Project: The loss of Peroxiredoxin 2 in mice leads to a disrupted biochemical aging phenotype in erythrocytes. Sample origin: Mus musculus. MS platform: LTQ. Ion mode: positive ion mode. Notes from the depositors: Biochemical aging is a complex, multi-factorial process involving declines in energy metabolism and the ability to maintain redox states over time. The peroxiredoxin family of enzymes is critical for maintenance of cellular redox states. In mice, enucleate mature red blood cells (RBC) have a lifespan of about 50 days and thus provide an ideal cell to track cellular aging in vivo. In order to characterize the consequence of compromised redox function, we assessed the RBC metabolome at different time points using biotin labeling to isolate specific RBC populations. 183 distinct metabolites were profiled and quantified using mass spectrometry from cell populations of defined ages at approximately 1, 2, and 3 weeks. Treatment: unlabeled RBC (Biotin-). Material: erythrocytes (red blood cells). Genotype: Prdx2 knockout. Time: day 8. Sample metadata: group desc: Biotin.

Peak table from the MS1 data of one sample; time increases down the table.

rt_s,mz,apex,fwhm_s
305,128.3,1.3e4,13
305,653.4,1.3e4,3
305,694.5,8.9e3,4
305,360.4,6.9e4,2
305,253.3,6.2e4,2
305,454.0,4.9e4,4
305,837.9,3.9e4,2
305,837.1,2.3e4,3
305,646.5,2.2e4,3
305,533.4,2.0e4,9
305,832.6,1.5e4,4
305,829.4,1.3e4,2
305,756.3,1.3e4,4
305,472.3,1.1e4,3
306,453.3,5.4e4,2
306,852.9,4.8e4,3
306,558.3,3.4e4,4
306,362.2,2.8e4,2
306,461.2,2.7e4,4
306,830.5,2.4e4,4
306,844.6,2.3e4,2
306,379.3,2.0e4,6
306,477.2,1.8e4,4
306,523.1,1.8e4,5
306,616.4,1.7e4,4
306,738.4,1.2e4,6
306,540.2,7.6e3,6
306,528.2,3.9e4,3
306,563.4,2.4e4,3
306,407.7,2.3e4,2
306,615.2,2.0e4,4
306,464.1,1.2e4,5
306,755.5,1.1e4,3
306,652.5,1.1e4,6
306,683.3,1.0e4,3
307,346.2,4.8e4,3
307,575.5,2.1e4,2
307,511.2,1.4e4,6
307,513.3,1.3e4,9
307,137.1,1.1e4,13
307,818.8,8.8e3,4
307,613.1,8.1e3,4
307,330.1,6.2e4,4
307,799.5,4.3e4,2
307,273.2,4.3e4,4
307,309.3,3.8e4,3
307,797.6,3.6e4,2
307,444.3,3.1e4,5
307,552.2,2.7e4,3
307,771.6,2.0e4,4
307,840.3,1.9e4,5
307,620.5,1.9e4,5
307,456.3,1.8e4,4
307,811.9,1.7e4,4
307,570.5,1.6e4,4
307,751.0,1.5e4,3
307,517.6,1.4e4,4
307,666.9,1.3e4,3
307,828.6,1.3e4,2
307,604.3,1.1e4,4
307,724.5,1.1e4,3
307,525.5,1.0e4,4
307,560.4,1.0e4,4
307,507.3,9.6e3,8
307,358.4,5.9e4,2
307,459.1,5.5e4,2
307,312.3,4.2e4,2
307,458.2,4.2e4,2
307,824.5,4.1e4,1
307,858.7,4.0e4,2
307,704.3,1.9e4,6
307,519.1,1.7e4,4
307,534.3,1.4e4,5
307,462.1,1.4e4,4
307,551.3,1.2e4,2
307,641.9,1.1e4,5
307,730.2,9.7e3,3
307,584.3,7.9e3,8
308,394.4,5.5e4,4
308,414.4,4.5e4,2
308,658.3,2.5e4,4
308,663.5,2.4e4,4
308,664.4,1.9e4,4
308,548.1,1.4e4,3
308,780.4,1.4e4,3
308,712.5,1.4e4,7
308,698.1,9.3e3,4
308,316.1,6.0e4,2
308,614.3,3.4e4,3
308,410.5,2.7e4,6
308,834.8,2.6e4,7
308,853.5,2.5e4,2
308,660.5,2.2e4,3
308,610.1,2.0e4,4
308,485.3,1.7e4,10
308,483.1,1.6e4,4
308,783.7,1.4e4,4
308,746.2,1.3e4,2
308,572.4,1.2e4,13
308,566.1,8.4e3,3
309,306.0,5.8e4,3
309,388.3,5.3e4,3
309,434.7,5.3e4,3
309,776.5,4.9e4,2
309,684.2,4.3e4,2
309,272.2,4.2e4,4
309,331.1,3.6e4,7
309,333.1,3.6e4,2
309,678.7,2.7e4,2
309,369.3,2.4e4,4
309,657.5,2.3e4,2
309,719.4,1.9e4,4
309,609.8,1.9e4,7
309,748.3,1.7e4,3
309,642.6,1.5e4,3
309,612.0,1.3e4,4
309,553.0,1.0e4,5
309,526.5,4.3e4,2
309,305.2,3.1e4,10
309,221.2,3.1e4,2
309,655.3,2.1e4,3
309,743.5,2.0e4,2
309,393.2,1.9e4,8
309,588.4,1.5e4,5
309,544.4,1.5e4,10
309,593.2,1.4e4,2
309,532.7,1.3e4,5
309,672.3,1.0e4,2
309,710.7,9.9e3,3
309,387.2,6.3e4,2
309,450.2,3.9e4,4
309,701.4,3.6e4,4
309,315.2,3.1e4,5
309,696.0,3.0e4,3
309,407.3,2.9e4,5
309,786.6,2.8e4,3
309,412.5,2.4e4,8
309,673.4,2.3e4,2
309,718.5,2.0e4,5
309,814.4,1.6e4,3
309,796.3,1.4e4,5
309,564.4,1.1e4,13
310,320.1,6.6e4,2
310,292.1,6.5e4,2
310,319.2,6.4e4,2
310,536.4,5.9e4,2
310,538.5,5.1e4,2
310,510.0,5.0e4,2
310,364.0,4.6e4,2
310,477.9,4.5e4,5
310,479.0,4.0e4,4
310,701.9,3.8e4,2
310,337.2,3.2e4,4
310,403.4,3.2e4,2
310,535.5,2.1e4,2
310,688.6,1.7e4,4
310,529.9,1.4e4,3
310,569.5,1.4e4,3
310,243.2,7.0e4,2
310,244.1,6.5e4,5
310,259.2,6.2e4,4
310,505.4,4.7e4,3
310,468.4,4.5e4,2
310,694.5,3.3e4,3
310,478.6,3.3e4,3
310,671.6,2.7e4,3
310,504.2,2.6e4,2
310,506.2,2.6e4,1
310,617.4,2.5e4,1
310,697.1,2.5e4,3
310,541.2,2.2e4,3
310,487.2,1.9e4,2
310,785.5,1.9e4,9
310,608.3,1.7e4,3
310,622.5,1.7e4,4
310,105.1,1.5e4,2
310,592.2,1.2e4,5
310,628.3,1.1e4,2
310,589.1,1.0e4,1
310,653.8,9.5e3,4
310,350.3,4.8e4,4
310,270.2,4.6e4,3
310,341.2,3.7e4,1
310,295.2,3.4e4,9
310,618.3,2.7e4,2
310,594.6,1.6e4,4
310,577.8,1.2e4,3
310,635.5,1.1e4,4
311,398.2,6.6e4,2
311,472.2,6.6e4,3
311,477.4,5.9e4,4
311,754.1,4.1e4,2
311,794.1,4.0e4,2
311,864.1,3.3e4,4
311,963.8,3.3e4,3
311,351.7,2.8e4,3
311,786.2,2.6e4,7
311,471.2,2.2e4,2
311,716.9,1.6e4,3
311,683.1,2.3e4,2
311,517.9,1.9e4,3
311,521.3,1.7e4,8
311,724.1,1.6e4,3
312,339.3,4.9e4,6
312,378.9,3.6e4,3
312,460.1,3.4e4,2
312,465.4,3.2e4,2
312,739.4,3.1e4,4
312,493.5,3.0e4,3
312,744.4,2.8e4,3
312,406.1,2.6e4,7
312,332.4,2.1e4,2
312,636.3,1.9e4,2
312,796.4,1.8e4,2
312,808.4,1.8e4,3
312,807.7,1.7e4,4
312,723.4,1.3e4,3
312,707.0,1.3e4,2
312,144.1,1.0e4,4
312,468.0,9.9e3,3
312,902.4,8.0e3,3
312,837.3,5.8e4,2
312,467.7,5.3e4,2
312,834.3,5.1e4,3
312,381.5,5.0e4,4
312,343.2,4.3e4,9
312,209.1,4.0e4,3
312,886.4,2.6e4,1
312,490.3,2.3e4,15
312,621.4,2.2e4,3
312,596.4,1.6e4,2
312,639.0,1.5e4,5
312,664.3,6.9e4,2
312,464.0,5.3e4,1
312,735.5,4.1e4,4
312,663.5,3.3e4,2
312,163.9,3.1e4,3
312,488.6,3.0e4,2
312,631.4,2.4e4,3
312,502.3,2.2e4,3
312,641.2,2.2e4,1
312,904.2,2.2e4,3
312,491.4,2.0e4,3
312,634.2,1.6e4,4
312,677.5,1.6e4,3
312,429.1,1.5e4,3
312,545.5,1.2e4,3
313,357.3,5.8e4,7
313,800.2,5.0e4,2
313,319.3,4.5e4,3
313,410.2,4.1e4,10
313,465.8,4.1e4,6
313,666.6,2.9e4,2
313,756.5,2.5e4,4
313,557.4,2.2e4,5
313,563.1,1.3e4,4
313,689.2,1.3e4,4
313,276.1,6.9e4,3
313,234.1,6.4e4,21
313,281.3,5.7e4,2
313,275.4,5.5e4,3
313,262.1,3.9e4,4
313,601.2,3.7e4,4
313,283.2,3.6e4,3
313,186.2,3.5e4,2
313,239.2,3.5e4,15
313,679.3,2.3e4,4
313,473.2,1.7e4,5
313,219.1,1.5e4,8
314,790.4,3.8e4,2
314,332.0,2.9e4,2
314,223.2,2.9e4,7
314,372.5,2.6e4,2
314,387.2,2.6e4,2
314,123.1,2.4e4,13
314,331.1,2.0e4,2
314,839.3,1.8e4,3
314,675.4,1.8e4,2
314,683.9,1.6e4,5
314,190.1,1.1e4,6
314,337.2,6.6e4,5
314,358.1,6.5e4,3
314,185.2,4.4e4,25
314,211.2,2.6e4,3
314,556.1,2.5e4,4
314,485.6,2.5e4,1
314,824.4,1.6e4,2
314,549.3,1.3e4,2
314,593.5,1.1e4,2
314,249.3,3.2e4,3
314,231.1,2.7e4,6
314,538.2,2.2e4,1
314,481.1,2.1e4,6
314,773.5,1.9e4,7
314,469.3,1.7e4,4
314,632.7,1.5e4,5
314,116.2,1.1e4,2
315,265.2,5.8e4,3
315,213.2,5.6e4,4
315,366.2,4.7e4,3
315,408.2,4.2e4,9
315,537.3,1.7e4,4
315,194.3,1.7e4,5
315,710.1,1.4e4,4
315,841.3,1.0e4,3
315,516.4,9.1e3,8
315,284.2,3.8e4,4
315,971.2,3.7e4,2
315,636.1,2.2e4,3
315,617.4,2.1e4,3
315,462.2,1.5e4,5
315,669.7,1.2e4,2
315,524.0,1.2e4,2
316,517.5,2.7e4,5
316,838.5,2.6e4,8
316,451.1,2.6e4,10
316,702.3,2.2e4,4
316,714.3,2.0e4,5
316,457.3,1.8e4,2
316,177.1,1.6e4,13
316,626.4,1.6e4,6
316,507.1,1.2e4,2
316,862.5,5.2e4,2
316,195.3,4.8e4,4
316,806.0,3.5e4,2
316,277.1,3.3e4,4
316,600.2,2.7e4,4
316,602.5,1.9e4,2
316,254.2,1.9e4,16
316,825.5,1.9e4,4
316,341.5,1.8e4,3
316,504.2,1.6e4,7
316,513.0,1.4e4,3
316,222.2,1.3e4,5
316,423.1,6.7e4,5
316,404.3,6.2e4,2
316,754.7,5.3e4,2
316,862.8,4.8e4,3
316,762.4,4.6e4,3
316,572.3,4.2e4,3
316,646.6,3.9e4,4
316,432.2,3.9e4,4
316,857.6,3.4e4,4
316,830.9,3.1e4,7
316,737.6,2.9e4,4
316,640.2,1.9e4,2
316,528.0,1.8e4,2
316,685.3,1.7e4,5
316,158.2,1.6e4,16
316,132.1,1.1e4,3
317,750.3,6.5e4,5
317,286.2,6.1e4,9
317,375.4,5.7e4,8
317,830.6,4.5e4,5
317,674.3,3.9e4,3
317,491.4,2.9e4,4
317,608.3,2.7e4,10
317,453.3,2.6e4,5
317,867.2,1.9e4,5
317,591.6,1.6e4,5
317,798.8,1.6e4,5
317,638.5,1.5e4,4
317,191.2,1.2e4,7
317,858.2,5.6e4,4
317,289.3,5.1e4,3
317,788.4,5.0e4,2
317,829.4,4.3e4,4
317,573.3,3.7e4,3
317,857.1,3.4e4,4
317,327.3,3.3e4,9
317,789.9,2.9e4,2
317,711.2,2.6e4,4
317,706.9,2.6e4,2
317,824.9,2.5e4,5
317,612.7,2.5e4,3
317,518.2,2.3e4,6
317,712.2,2.2e4,3
317,851.0,2.0e4,4
317,597.5,1.6e4,4
317,550.8,1.6e4,3
317,560.1,1.6e4,5
317,566.9,1.4e4,4
317,606.3,1.4e4,4
317,758.3,1.3e4,3
317,531.4,1.1e4,4
318,712.7,6.7e4,3
318,296.1,6.5e4,2
318,832.6,5.6e4,3
318,227.2,5.4e4,6
318,411.1,4.9e4,3
318,425.3,3.1e4,8
318,828.4,2.2e4,6
318,482.1,2.0e4,13
318,661.0,1.8e4,2
318,505.2,1.4e4,4
318,488.0,1.4e4,4
318,334.2,5.0e4,2
318,412.1,4.9e4,9
318,617.7,2.9e4,4
318,700.8,2.6e4,2
